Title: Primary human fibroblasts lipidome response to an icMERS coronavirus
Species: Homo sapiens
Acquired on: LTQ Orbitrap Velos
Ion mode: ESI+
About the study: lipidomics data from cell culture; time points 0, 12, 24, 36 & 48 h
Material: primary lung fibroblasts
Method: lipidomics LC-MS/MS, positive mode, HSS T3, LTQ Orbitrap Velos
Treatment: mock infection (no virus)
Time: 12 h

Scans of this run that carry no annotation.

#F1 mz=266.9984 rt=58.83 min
[249.315,100]|[221.254,25]|[231.211,16]|[226.199,12]|[239.121,10]|[207.146,9]|[193.209,9]|[169.058,8]|[225.257,8]|[161.206,7]

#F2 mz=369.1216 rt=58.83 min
[149.045,100]|[281.051,50]|[299.062,47]|[147.066,19]|[167.055,17]|[225.043,5]

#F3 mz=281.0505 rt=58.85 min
[263.241,100]|[267.064,25]|[221.152,24]|[239.230,15]|[207.027,15]|[97.073,14]|[231.178,14]|[205.166,14]|[151.178,11]|[236.188,11]

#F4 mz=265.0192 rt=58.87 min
[265.020,100]|[222.977,38]|[223.978,27]|[224.979,2]

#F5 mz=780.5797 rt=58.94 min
[393.382,100]|[392.399,77]|[394.357,48]|[388.370,42]|[639.711,29]|[762.717,28]|[389.365,25]|[387.395,24]|[721.597,10]|[761.751,9]

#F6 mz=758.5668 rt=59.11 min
[183.999,100]|[617.603,50]|[698.549,14]|[699.556,9]|[660.621,7]

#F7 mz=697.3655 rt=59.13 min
[323.325,100]|[680.259,69]|[340.035,26]|[305.283,18]

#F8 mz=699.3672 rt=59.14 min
[682.323,100]|[323.295,78]|[324.392,35]|[681.296,20]|[342.025,16]|[340.140,12]|[341.067,11]|[307.368,8]

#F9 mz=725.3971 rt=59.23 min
[627.673,100]|[600.591,87]|[666.632,75]|[681.552,65]|[682.593,40]|[601.648,40]|[364.257,38]|[365.301,26]|[707.702,20]|[361.395,18]

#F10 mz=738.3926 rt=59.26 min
[695.564,100]|[378.257,89]|[614.593,73]|[720.564,38]|[679.602,28]|[361.356,26]|[183.967,20]|[597.520,19]|[721.581,13]|[400.321,12]

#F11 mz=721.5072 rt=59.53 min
[184.073,100]|[371.047,75]|[580.539,23]|[185.077,19]|[186.078,7]

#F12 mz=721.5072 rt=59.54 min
[580.577,100]|[371.018,99]|[183.983,34]|[579.790,14]|[184.965,8]

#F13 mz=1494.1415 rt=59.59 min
[606.705,100]|[605.673,84]|[747.691,50]|[607.685,48]|[748.749,45]|[746.751,35]|[734.736,27]|[760.765,21]|[774.783,8]|[943.764,4]

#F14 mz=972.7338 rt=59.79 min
[954.868,100]|[630.743,71]|[648.829,12]|[792.820,6]|[612.787,5]

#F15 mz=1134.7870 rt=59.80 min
[1134.772,100]|[971.721,14]|[972.719,7]|[834.396,1]|[639.059,1]|[830.381,1]|[863.909,1]|[522.116,1]|[151.166,1]|[428.348,1]

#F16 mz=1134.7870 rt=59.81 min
[1116.855,100]|[630.661,83]|[971.866,77]|[972.818,52]|[954.912,16]|[970.921,14]|[973.993,12]|[648.685,9]|[792.852,8]|[1116.147,7]

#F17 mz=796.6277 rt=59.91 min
[655.717,100]|[737.635,65]|[184.038,62]|[613.682,12]

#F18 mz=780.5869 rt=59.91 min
[388.293,100]|[639.572,72]|[389.296,67]|[387.289,52]|[184.074,48]|[264.269,38]|[391.321,31]|[265.272,26]|[393.296,19]|[392.292,15]

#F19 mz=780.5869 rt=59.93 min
[639.627,100]|[393.313,43]|[392.325,32]|[394.318,21]|[388.323,15]|[762.660,13]|[599.679,11]|[390.289,11]|[389.322,10]|[387.312,8]

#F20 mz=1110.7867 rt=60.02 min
[624.665,100]|[948.823,25]|[606.756,18]|[786.813,11]

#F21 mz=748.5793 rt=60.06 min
[607.704,100]|[184.054,39]|[606.763,17]|[605.713,9]

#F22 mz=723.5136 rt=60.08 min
[184.073,100]|[146.982,48]|[185.077,32]|[186.078,18]|[599.498,16]|[577.518,16]|[598.553,13]

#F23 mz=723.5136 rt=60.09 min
[599.655,100]|[183.991,23]|[598.608,18]|[664.552,16]|[706.532,12]|[184.994,10]|[705.375,8]|[577.520,8]|[678.655,5]

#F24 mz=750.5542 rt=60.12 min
[184.074,100]|[185.077,24]|[186.078,10]

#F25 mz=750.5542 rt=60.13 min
[183.969,100]|[626.592,58]|[609.615,40]|[364.344,39]|[390.312,33]|[185.007,27]|[732.667,22]|[707.600,21]|[625.617,17]|[607.619,16]

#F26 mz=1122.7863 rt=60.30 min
[1104.910,100]|[618.725,61]|[942.856,22]|[960.681,18]|[780.810,10]|[636.732,9]|[798.871,5]|[600.727,5]

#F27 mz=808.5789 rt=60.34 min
[749.665,100]|[748.806,34]|[625.650,19]|[184.043,12]|[628.783,10]|[646.748,5]

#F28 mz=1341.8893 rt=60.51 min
[1324.048,100]|[1120.466,98]|[975.823,45]|[767.933,34]|[1276.437,31]|[634.780,31]|[1179.935,29]|[1267.633,29]|[715.735,27]|[775.592,27]

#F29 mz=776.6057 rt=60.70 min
[184.026,100]|[392.349,57]|[185.088,26]|[591.682,22]|[733.669,21]|[385.350,21]|[652.706,17]|[651.748,12]|[758.729,12]|[186.107,9]

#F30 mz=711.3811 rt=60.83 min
[337.340,100]|[694.295,54]|[340.054,25]|[564.664,23]|[319.380,22]|[586.686,17]|[587.650,11]|[565.711,8]|[692.702,7]|[666.744,6]

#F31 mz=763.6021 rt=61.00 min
[184.005,100]|[184.983,14]|[294.304,11]

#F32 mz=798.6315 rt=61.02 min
[184.007,100]|[657.662,42]|[184.996,20]|[738.611,16]|[739.616,12]

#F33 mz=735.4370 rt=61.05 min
[184.010,100]|[380.409,88]|[719.485,43]|[379.387,36]|[362.389,33]|[321.997,27]|[184.970,20]|[718.618,13]|[361.365,12]|[323.062,9]

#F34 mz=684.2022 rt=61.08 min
[359.029,100]|[341.018,99]|[355.070,75]|[221.085,49]|[429.089,46]|[225.043,35]|[149.045,34]|[285.010,22]|[239.095,18]|[281.051,18]

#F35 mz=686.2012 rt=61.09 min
[343.016,100]|[361.026,98]|[341.018,96]|[359.029,95]|[357.068,73]|[221.084,72]|[355.070,67]|[149.045,58]|[431.087,56]|[360.029,56]

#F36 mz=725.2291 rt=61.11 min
[601.676,100]|[666.553,58]|[364.273,39]|[600.632,28]|[627.596,22]|[681.503,18]|[707.664,14]|[579.705,13]|[184.023,10]|[706.686,9]

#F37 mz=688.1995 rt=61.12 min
[361.026,100]|[343.015,90]|[149.045,74]|[221.084,45]|[225.044,43]|[223.080,41]|[362.027,39]|[344.016,39]|[151.042,39]|[287.007,38]

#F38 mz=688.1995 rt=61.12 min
[431.174,100]|[433.150,81]|[432.161,61]|[430.194,28]|[357.134,21]|[429.163,16]|[343.069,14]|[359.116,12]|[358.167,9]|[356.130,8]

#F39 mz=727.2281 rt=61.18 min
[683.619,100]|[684.701,46]|[603.558,41]|[667.530,36]|[602.660,33]|[709.923,25]|[668.703,24]|[475.505,23]|[414.357,18]|[601.440,11]

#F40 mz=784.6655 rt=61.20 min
[184.073,100]|[146.982,21]|[601.517,20]|[725.507,15]|[264.268,9]|[579.534,8]

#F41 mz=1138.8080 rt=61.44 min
[1120.916,100]|[634.717,44]|[633.762,38]|[632.755,17]|[958.951,16]|[976.843,13]|[796.828,8]|[975.954,7]|[795.882,7]|[814.847,6]

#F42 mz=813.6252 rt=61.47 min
[184.034,100]|[753.700,32]|[185.027,12]|[754.673,10]|[795.818,6]|[752.713,5]|[794.777,4]|[629.669,4]

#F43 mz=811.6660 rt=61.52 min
[751.653,100]|[752.626,58]|[184.046,57]|[627.677,17]|[793.814,12]|[628.679,11]

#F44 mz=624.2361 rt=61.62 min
[221.085,100]|[225.043,66]|[149.045,40]|[239.095,38]|[295.103,37]|[281.051,29]|[299.062,25]|[207.033,14]|[369.122,12]|[355.070,9]

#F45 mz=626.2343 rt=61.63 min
[221.084,100]|[225.043,67]|[149.045,51]|[239.095,40]|[223.081,36]|[227.039,30]|[222.085,29]|[295.103,26]|[281.051,21]|[297.100,19]

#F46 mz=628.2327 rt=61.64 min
[611.164,100]|[297.104,33]|[371.157,33]|[223.044,29]|[373.133,23]|[221.058,19]|[341.329,18]|[610.063,17]|[372.153,17]|[222.041,14]

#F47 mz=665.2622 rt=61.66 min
[609.523,100]|[648.691,57]|[608.499,38]|[647.714,21]|[646.784,16]|[342.385,16]|[630.676,14]|[553.545,14]|[344.353,7]|[552.508,7]

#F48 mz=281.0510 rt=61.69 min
[263.306,100]|[267.120,46]|[206.155,27]|[141.096,26]|[264.106,26]|[122.844,25]|[221.188,21]|[265.211,16]|[193.199,16]|[225.268,14]

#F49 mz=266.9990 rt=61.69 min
[249.200,100]|[231.114,18]|[151.128,15]|[141.108,13]|[208.140,13]|[123.002,12]|[181.993,10]|[137.128,10]|[169.167,10]|[110.146,9]

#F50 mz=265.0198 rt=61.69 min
[265.020,100]|[222.977,6]|[223.978,4]|[249.994,1]|[224.980,1]

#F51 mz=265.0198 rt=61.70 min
[132.108,100]|[219.261,44]|[133.140,39]|[111.142,30]|[95.106,29]|[165.164,28]|[134.130,25]|[97.092,25]|[221.211,21]|[82.111,19]

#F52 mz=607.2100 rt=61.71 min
[551.413,100]|[588.657,34]|[589.645,21]|[495.419,13]|[369.259,10]|[295.180,8]|[221.180,8]|[265.314,7]

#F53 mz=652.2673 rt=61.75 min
[634.734,100]|[635.571,28]|[261.156,19]|[393.391,17]|[310.272,13]|[633.880,12]|[309.357,10]|[392.405,10]|[311.369,10]|[298.302,9]

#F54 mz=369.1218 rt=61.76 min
[149.045,100]|[281.051,49]|[299.062,43]|[147.066,19]|[167.055,16]|[225.043,5]

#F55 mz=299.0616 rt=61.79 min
[211.039,100]|[209.097,93]|[229.087,65]|[281.178,55]|[228.062,48]|[239.105,31]|[227.140,30]|[282.301,29]|[253.311,19]|[208.110,19]

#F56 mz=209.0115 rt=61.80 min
[193.061,100]|[194.029,65]|[191.125,60]|[195.028,40]|[167.033,20]|[149.092,20]|[163.177,16]|[109.085,11]|[182.206,10]|[165.124,6]

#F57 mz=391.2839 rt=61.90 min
[148.941,100]|[279.105,92]|[113.020,26]|[166.949,17]|[261.042,16]|[71.044,11]

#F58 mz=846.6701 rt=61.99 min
[661.677,100]|[787.616,78]|[788.706,23]|[183.996,21]|[705.750,19]|[786.712,16]|[803.632,16]|[828.779,9]|[684.820,6]|[723.514,4]

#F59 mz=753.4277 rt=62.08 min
[628.665,100]|[709.678,95]|[392.318,58]|[710.714,56]|[629.641,45]|[393.351,45]|[735.709,22]|[734.708,14]|[362.294,14]|[361.384,13]

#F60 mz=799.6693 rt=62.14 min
[183.997,100]|[781.713,20]|[658.662,12]

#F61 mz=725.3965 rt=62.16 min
[351.418,100]|[708.333,54]|[333.408,28]|[340.038,24]

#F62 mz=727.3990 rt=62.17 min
[351.365,100]|[710.457,94]|[709.801,28]|[342.105,25]|[340.059,16]|[341.113,12]|[708.432,12]|[601.435,6]

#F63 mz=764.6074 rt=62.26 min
[184.073,100]|[185.077,23]|[186.078,10]

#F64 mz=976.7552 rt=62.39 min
[958.799,100]|[634.780,35]|[633.748,25]|[632.742,9]|[652.755,9]|[796.677,8]|[651.693,6]|[814.680,4]

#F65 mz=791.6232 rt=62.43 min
[184.073,100]|[185.077,32]|[186.078,21]

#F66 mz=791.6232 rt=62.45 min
[184.039,100]|[185.006,31]|[186.016,17]

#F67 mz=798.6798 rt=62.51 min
[184.049,100]|[780.831,86]|[657.749,84]|[739.737,32]|[618.830,23]|[185.047,16]|[755.641,14]|[738.709,13]|[636.769,6]|[656.881,6]

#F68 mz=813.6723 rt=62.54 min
[184.022,100]|[753.651,69]|[754.671,24]|[752.746,13]|[795.879,12]|[629.675,10]|[628.743,9]|[185.019,8]|[672.743,6]

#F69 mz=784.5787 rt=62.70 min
[725.580,100]|[601.597,16]|[724.616,14]|[183.988,10]|[393.327,6]|[643.671,5]|[392.344,4]

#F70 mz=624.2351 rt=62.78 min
[221.084,100]|[225.043,72]|[149.045,43]|[239.095,37]|[281.051,28]|[295.103,28]|[299.062,25]|[605.603,21]|[207.033,13]|[167.056,8]

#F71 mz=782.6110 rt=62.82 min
[392.300,100]|[723.581,56]|[391.353,39]|[641.638,22]|[764.669,13]|[599.564,10]|[183.960,5]|[722.718,5]

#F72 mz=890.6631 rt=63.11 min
[183.988,100]|[606.161,22]|[830.727,11]|[504.407,10]|[803.645,9]|[872.879,9]|[831.790,8]|[808.672,7]|[505.504,5]|[832.825,5]

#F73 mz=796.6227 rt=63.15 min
[184.020,100]|[737.647,39]|[736.685,28]|[655.707,27]|[615.749,18]|[753.590,10]|[264.270,9]|[633.751,6]|[265.251,6]|[616.751,6]

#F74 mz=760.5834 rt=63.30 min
[184.012,100]|[505.148,49]|[281.030,35]|[431.113,22]|[283.024,20]|[503.135,19]|[504.215,17]|[282.038,14]|[429.129,14]|[299.030,11]

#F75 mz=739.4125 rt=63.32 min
[365.326,100]|[347.389,25]|[721.953,23]|[339.978,23]|[722.610,20]|[720.588,7]|[614.668,5]|[680.606,5]|[608.909,5]

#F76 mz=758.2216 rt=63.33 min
[281.052,100]|[299.062,85]|[415.037,74]|[341.018,62]|[355.071,61]|[359.029,60]|[149.045,54]|[221.085,49]|[429.089,36]|[184.074,31]

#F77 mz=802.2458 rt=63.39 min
[183.974,100]|[660.710,54]|[661.726,16]|[185.019,11]|[783.798,10]|[784.769,6]|[759.698,5]

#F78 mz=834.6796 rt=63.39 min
[834.681,100]|[652.602,6]|[184.074,3]|[776.595,2]|[653.610,1]|[146.982,1]

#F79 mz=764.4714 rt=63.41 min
[184.073,100]|[185.077,19]

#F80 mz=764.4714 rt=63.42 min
[184.050,100]|[185.050,21]|[507.205,20]|[283.156,16]|[433.184,12]|[509.193,11]|[284.075,11]|[508.209,10]|[506.210,9]|[747.439,8]

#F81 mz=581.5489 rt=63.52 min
[563.592,100]|[313.286,63]|[239.168,12]|[267.243,7]|[257.250,5]|[240.212,5]|[268.330,4]

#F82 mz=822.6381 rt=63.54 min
[184.032,100]|[763.741,28]|[642.803,14]|[641.814,13]|[264.261,8]|[265.269,6]|[762.786,5]|[681.776,5]|[660.825,5]|[779.715,5]

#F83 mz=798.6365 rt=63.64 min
[184.020,100]|[739.740,21]|[617.827,19]|[657.794,18]|[615.732,12]|[265.285,11]|[781.617,9]|[616.787,8]|[738.678,7]|[266.296,6]

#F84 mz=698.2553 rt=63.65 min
[221.085,100]|[225.043,68]|[149.045,51]|[281.051,40]|[239.095,39]|[299.062,34]|[295.103,33]|[369.122,15]|[207.033,14]|[355.070,10]

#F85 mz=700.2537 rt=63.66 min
[221.085,100]|[225.043,70]|[149.045,64]|[239.095,38]|[223.081,34]|[281.051,31]|[299.062,28]|[222.085,24]|[295.103,24]|[227.039,22]

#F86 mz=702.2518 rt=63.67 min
[221.084,100]|[149.045,88]|[223.081,83]|[225.043,77]|[227.040,73]|[222.085,51]|[283.049,41]|[301.059,39]|[226.043,37]|[151.042,37]

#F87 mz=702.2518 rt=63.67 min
[685.327,100]|[371.183,90]|[297.137,71]|[223.093,53]|[221.084,47]|[373.185,42]|[372.183,38]|[295.121,34]|[296.145,33]|[370.211,32]

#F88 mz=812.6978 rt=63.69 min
[794.825,100]|[184.047,57]|[752.728,37]|[753.792,23]|[632.744,21]|[795.931,13]|[650.845,9]|[628.806,6]|[627.756,5]|[629.822,4]

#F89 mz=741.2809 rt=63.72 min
[681.654,100]|[600.476,84]|[723.855,76]|[682.714,59]|[732.066,48]|[626.838,40]|[705.787,24]|[609.626,22]|[722.852,22]|[552.718,22]

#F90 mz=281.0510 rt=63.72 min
[267.225,100]|[264.813,52]|[206.190,45]|[245.281,35]|[205.226,23]|[269.910,20]|[210.245,20]|[218.233,19]|[223.268,18]|[244.224,16]

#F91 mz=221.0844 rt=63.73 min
[221.083,100]|[205.152,26]|[207.949,10]|[125.007,8]|[207.052,8]|[203.248,7]|[156.987,5]|[122.920,5]|[163.046,5]|[160.954,5]

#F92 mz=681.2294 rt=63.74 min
[662.821,100]|[663.736,65]|[625.683,21]|[575.677,18]|[383.442,15]|[645.796,13]|[576.670,12]|[672.924,11]|[621.500,11]|[311.371,10]

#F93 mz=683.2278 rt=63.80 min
[665.754,100]|[552.823,55]|[664.779,41]|[537.638,39]|[559.730,33]|[315.114,23]|[655.729,19]|[666.821,19]|[585.868,16]|[536.631,16]

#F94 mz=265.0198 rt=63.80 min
[265.020,100]|[222.977,11]

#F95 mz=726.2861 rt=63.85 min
[666.520,100]|[601.602,60]|[708.778,52]|[707.691,51]|[667.522,38]|[602.619,30]|[644.701,23]|[364.194,21]|[627.640,16]|[670.618,16]

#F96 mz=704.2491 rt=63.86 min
[184.073,100]|[223.081,37]|[227.040,33]|[221.084,31]|[149.045,26]|[151.041,23]|[225.043,19]|[222.085,19]|[224.083,17]|[283.049,16]

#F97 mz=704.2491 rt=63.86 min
[687.192,100]|[223.018,44]|[373.129,44]|[297.094,41]|[371.121,38]|[183.999,37]|[372.154,34]|[299.087,29]|[685.988,25]|[298.084,23]

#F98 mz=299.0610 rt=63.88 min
[227.036,100]|[229.032,59]|[254.139,56]|[155.832,55]|[93.888,55]|[164.980,52]|[130.117,50]|[157.165,49]|[126.857,45]

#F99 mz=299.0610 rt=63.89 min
[281.225,100]|[239.182,73]|[211.078,49]|[257.080,36]|[229.096,32]|[225.154,30]|[271.333,30]|[168.113,22]|[209.190,21]|[199.125,20]

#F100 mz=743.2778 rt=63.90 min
[683.598,100]|[684.590,62]|[725.813,32]|[475.449,12]|[726.827,11]|[725.186,9]|[479.406,8]|[708.815,6]|[602.719,5]|[184.112,5]
